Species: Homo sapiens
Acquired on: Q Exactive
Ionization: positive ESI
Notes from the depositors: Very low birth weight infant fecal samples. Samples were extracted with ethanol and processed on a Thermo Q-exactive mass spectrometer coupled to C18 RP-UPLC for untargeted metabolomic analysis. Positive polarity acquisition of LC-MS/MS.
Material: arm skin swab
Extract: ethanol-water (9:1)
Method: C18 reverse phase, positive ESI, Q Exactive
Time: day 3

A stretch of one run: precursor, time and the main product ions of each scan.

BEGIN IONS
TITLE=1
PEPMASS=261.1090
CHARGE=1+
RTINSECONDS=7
261.108 100
237.908 73
90.977 8
84.960 28
57.071 11
52.058 5
END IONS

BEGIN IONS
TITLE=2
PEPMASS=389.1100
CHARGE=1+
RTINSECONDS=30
389.106 100
329.084 12
273.064 16
271.048 13
255.053 11
191.023 21
173.012 38
155.001 5
140.068 14
74.097 4
END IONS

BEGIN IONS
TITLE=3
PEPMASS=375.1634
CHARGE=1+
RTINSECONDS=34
375.163 100
177.054 6
140.068 26
123.044 17
52.022 3
END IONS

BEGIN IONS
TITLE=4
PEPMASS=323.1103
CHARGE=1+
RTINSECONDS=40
323.110 100
97.065 3
END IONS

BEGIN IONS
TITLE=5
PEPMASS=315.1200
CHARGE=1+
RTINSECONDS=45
150.063 10
149.060 100
105.034 16
END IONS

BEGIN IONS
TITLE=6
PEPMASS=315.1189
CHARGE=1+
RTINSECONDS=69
150.063 11
149.060 100
106.037 1
105.034 16
END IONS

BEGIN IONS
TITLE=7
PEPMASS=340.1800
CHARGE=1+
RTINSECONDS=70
323.146 1
183.100 2
182.087 13
181.084 100
END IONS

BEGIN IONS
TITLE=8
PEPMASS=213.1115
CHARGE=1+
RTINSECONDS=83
213.110 72
195.102 86
177.091 32
169.086 100
153.091 25
151.076 45
149.096 31
135.080 14
131.086 16
107.086 35
END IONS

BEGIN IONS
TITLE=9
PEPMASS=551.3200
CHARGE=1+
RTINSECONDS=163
551.323 100
435.244 8
349.199 8
251.125 12
175.111 8
151.074 9
125.096 11
123.081 8
107.086 9
69.034 18
END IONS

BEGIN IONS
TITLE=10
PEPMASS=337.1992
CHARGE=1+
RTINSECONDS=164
337.198 100
149.096 9
143.107 9
125.096 13
123.080 9
111.080 8
109.065 10
107.085 13
99.044 11
95.085 10
END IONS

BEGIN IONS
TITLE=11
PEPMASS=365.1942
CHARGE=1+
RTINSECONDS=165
365.193 100
149.060 10
125.096 8
123.080 8
109.065 9
107.086 9
99.044 13
95.085 9
95.049 8
85.065 8
END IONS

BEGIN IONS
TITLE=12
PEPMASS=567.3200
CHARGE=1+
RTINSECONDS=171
251.126 81
227.127 64
167.070 81
165.090 96
137.060 67
133.086 79
125.096 84
123.080 70
99.044 85
89.060 100
END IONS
